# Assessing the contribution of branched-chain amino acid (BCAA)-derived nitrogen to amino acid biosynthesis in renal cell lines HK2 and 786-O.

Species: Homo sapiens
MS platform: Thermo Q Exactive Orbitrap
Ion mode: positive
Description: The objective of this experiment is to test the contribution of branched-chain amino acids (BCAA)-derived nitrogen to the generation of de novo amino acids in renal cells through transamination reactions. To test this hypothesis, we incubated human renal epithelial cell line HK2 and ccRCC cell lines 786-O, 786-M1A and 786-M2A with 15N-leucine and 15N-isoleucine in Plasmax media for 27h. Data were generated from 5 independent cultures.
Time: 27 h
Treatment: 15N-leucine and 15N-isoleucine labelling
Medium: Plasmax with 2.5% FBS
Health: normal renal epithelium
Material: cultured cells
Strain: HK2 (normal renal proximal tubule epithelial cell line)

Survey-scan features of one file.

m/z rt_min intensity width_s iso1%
120.065 3.23 1.0e5 22 -
316.187 3.23 8.6e4 26 -
345.085 3.25 2.5e5 20 32
169.033 3.25 1.1e5 9 -
114.055 3.27 4.7e5 9 -
274.909 3.27 2.0e5 52 -
260.148 3.29 8.8e4 21 -
136.061 3.31 1.1e6 12 5
98.984 3.31 5.8e5 16 -
180.159 3.31 1.4e5 105 -
96.044 3.31 1.3e5 10 -
126.066 3.31 1.3e5 17 -
462.145 3.31 1.1e5 27 -
129.127 3.31 1.0e5 40 -
226.068 3.31 1.0e5 10 -
114.060 3.33 3.6e5 11 -
137.058 3.33 2.7e5 10 -
138.054 3.33 1.3e5 12 -
164.066 3.33 1.2e5 103 -
139.050 3.33 1.1e5 26 -
115.051 3.36 1.1e5 12 -
230.138 3.38 1.1e5 25 -
218.173 3.38 9.7e4 6 -
141.065 3.42 4.8e5 21 -
152.021 3.42 4.1e5 15 -
325.153 3.42 3.5e5 21 -
352.196 3.42 3.2e5 14 -
442.063 3.42 2.0e5 10 -
440.065 3.42 2.0e5 12 -
86.071 3.42 2.0e5 12 -
219.012 3.42 1.2e5 6 -
439.381 3.42 1.1e5 69 -
100.112 3.44 1.1e6 40 -
114.070 3.44 1.0e6 13 -
114.069 3.44 7.8e5 12 -
114.099 3.44 4.5e5 10 -
228.121 3.44 2.5e5 12 -
114.056 3.44 2.4e5 13 -
114.031 3.44 2.1e5 9 -
217.014 3.44 2.0e5 12 -
168.945 3.44 1.9e5 60 -
155.092 3.44 1.8e5 10 -
219.136 3.44 1.5e5 11 -
307.142 3.44 9.6e4 10 -
114.071 3.46 4.5e5 12 -
114.074 3.46 3.2e5 10 -
114.099 3.46 2.9e5 9 -
114.059 3.46 2.6e5 10 -
242.157 3.46 2.1e5 80 -
137.045 3.46 1.2e5 14 -
218.152 3.46 8.8e4 14 -
114.063 3.48 1.1e6 6 -
114.078 3.48 6.6e5 14 -
177.074 3.48 6.3e5 14 7
229.154 3.48 2.2e5 22 -
289.046 3.48 1.5e5 10 -
227.113 3.48 9.1e4 12 -
114.076 3.51 3.3e5 9 -
114.081 3.51 1.9e5 9 -
538.161 3.51 1.5e5 144 -
137.068 3.51 1.2e5 8 -
204.132 3.51 1.2e5 6 -
115.086 3.51 1.1e5 6 -
320.293 3.51 1.0e5 25 -
158.117 3.53 1.1e5 26 -
236.112 3.57 1.2e5 35 -
103.054 3.59 7.3e5 5 15
166.077 3.59 2.1e5 9 -
214.098 3.59 1.5e5 27 -
144.138 3.59 1.3e5 21 -
302.304 3.59 1.2e5 14 -
142.116 3.59 9.7e4 49 -
98.984 3.62 6.5e5 18 -
88.075 3.62 5.8e5 27 -
250.042 3.62 2.5e5 16 -
131.049 3.62 2.5e5 7 -
158.092 3.62 1.3e5 10 -
204.132 3.62 1.3e5 8 -
213.093 3.62 1.3e5 25 -
614.481 3.62 1.2e5 76 -
227.102 3.62 1.2e5 25 -
237.086 3.62 1.1e5 10 -
76.039 3.62 8.8e4 18 -
276.179 3.64 6.3e5 17 16
118.065 3.64 3.7e5 14 8
144.080 3.64 2.4e5 13 -
190.086 3.64 2.3e5 12 -
246.132 3.64 1.9e5 22 -
137.080 3.64 1.6e5 5 -
101.059 3.64 1.5e5 43 -
492.085 3.64 1.5e5 12 -
316.013 3.64 1.4e5 17 -
212.103 3.64 1.2e5 29 -
404.216 3.64 1.1e5 10 -
421.136 3.64 9.9e4 8 -
300.288 3.64 9.3e4 17 -
207.112 3.66 6.2e5 13 10
149.059 3.66 2.7e5 12 -
107.049 3.66 1.7e5 12 -
196.079 3.66 1.7e5 26 -
167.083 3.66 1.5e5 13 -
212.105 3.66 1.4e5 23 -
315.157 3.66 1.3e5 21 -
212.086 3.66 1.2e5 23 -
342.201 3.66 1.0e5 23 -
494.082 3.66 9.5e4 13 -
235.168 3.66 9.0e4 39 -
281.139 3.66 8.5e4 8 -
118.049 3.68 3.3e5 17 -
210.049 3.68 3.2e5 14 -
235.079 3.68 3.0e5 21 -
227.138 3.68 1.7e5 34 -
275.102 3.68 1.4e5 23 -
89.071 3.68 1.4e5 117 -
120.076 3.68 1.0e5 13 -
445.163 3.68 1.0e5 10 -
159.062 3.70 4.9e5 16 -
236.072 3.70 2.0e5 21 -
142.086 3.70 1.6e5 38 -
228.097 3.72 3.5e5 22 -
195.087 3.72 2.5e5 31 -
283.164 3.72 1.2e5 31 -
258.080 3.72 9.5e4 8 -
212.084 3.74 1.5e5 25 -
302.146 3.77 1.2e5 44 -
251.174 3.77 1.1e5 30 -
112.112 3.79 5.9e5 12 -
98.984 3.79 5.6e5 5 -
139.097 3.79 4.3e5 14 -
137.080 3.79 1.3e5 5 -
215.093 3.79 8.6e4 25 -
171.076 3.83 1.9e5 17 -
179.048 3.85 2.2e5 35 -
198.087 3.85 2.0e5 23 -
262.164 3.85 1.3e5 27 -
128.070 3.85 1.3e5 53 -
122.081 3.85 1.1e5 30 -
98.984 3.88 6.2e5 26 -
137.045 3.88 1.9e5 12 -
193.094 3.88 1.7e5 45 -
145.097 3.88 9.0e4 24 -
187.107 3.90 3.0e5 30 -
159.027 3.90 1.7e5 12 -
148.096 3.90 1.5e5 18 -
201.123 3.92 9.8e4 31 -
217.117 3.94 1.5e5 31 -
316.187 3.98 1.0e5 18 -
156.101 3.98 1.0e5 13 -
168.122 3.98 8.9e4 38 -
119.089 4.00 7.4e5 8 -
112.050 4.00 4.6e5 18 -
309.202 4.00 3.3e5 24 14
348.989 4.00 1.4e5 17 -
612.180 4.00 9.4e4 34 -
187.998 4.00 9.3e4 40 -
86.096 4.02 6.4e5 8 -
121.072 4.02 1.8e5 9 -
250.079 4.02 1.4e5 15 -
405.198 4.07 2.7e5 138 -
102.066 4.07 2.6e5 12 -
85.027 4.07 1.1e5 17 -
111.116 4.09 9.6e5 6 -
141.065 4.09 2.5e5 26 -
350.986 4.09 1.5e5 19 -
95.060 4.11 9.2e4 48 -
132.107 4.13 1.2e5 8 -
133.093 4.13 1.1e5 12 -
172.152 4.13 9.1e4 10 -
445.163 4.15 2.2e5 10 -
458.101 4.15 2.0e5 15 -
217.068 4.15 1.5e5 11 -
338.265 4.15 1.4e5 6 -
262.123 4.15 1.3e5 43 -
204.172 4.15 9.7e4 6 -
328.331 4.15 9.6e4 6 -
342.201 4.15 9.1e4 17 -
174.125 4.17 4.2e5 15 -
129.102 4.17 3.6e5 8 -
371.229 4.17 2.1e5 9 -
461.094 4.17 1.9e5 8 43
459.098 4.17 1.9e5 13 -
460.098 4.17 1.7e5 17 -
419.313 4.17 1.7e5 35 -
106.049 4.17 1.6e5 17 -
315.157 4.17 1.5e5 13 -
217.054 4.17 1.5e5 11 -
176.065 4.17 1.3e5 10 -
211.068 4.17 1.1e5 19 -
192.023 4.17 1.1e5 19 -
216.065 4.20 5.6e5 28 -
173.128 4.20 3.8e5 18 -
189.086 4.20 3.2e5 18 -
204.144 4.20 3.0e5 8 -
106.086 4.20 2.1e5 39 -
196.080 4.20 1.9e5 11 -
97.039 4.20 1.3e5 22 -
177.062 4.20 1.1e5 17 -
194.048 4.20 1.0e5 15 -
344.227 4.20 9.7e4 8 -
335.156 4.22 2.7e5 151 -
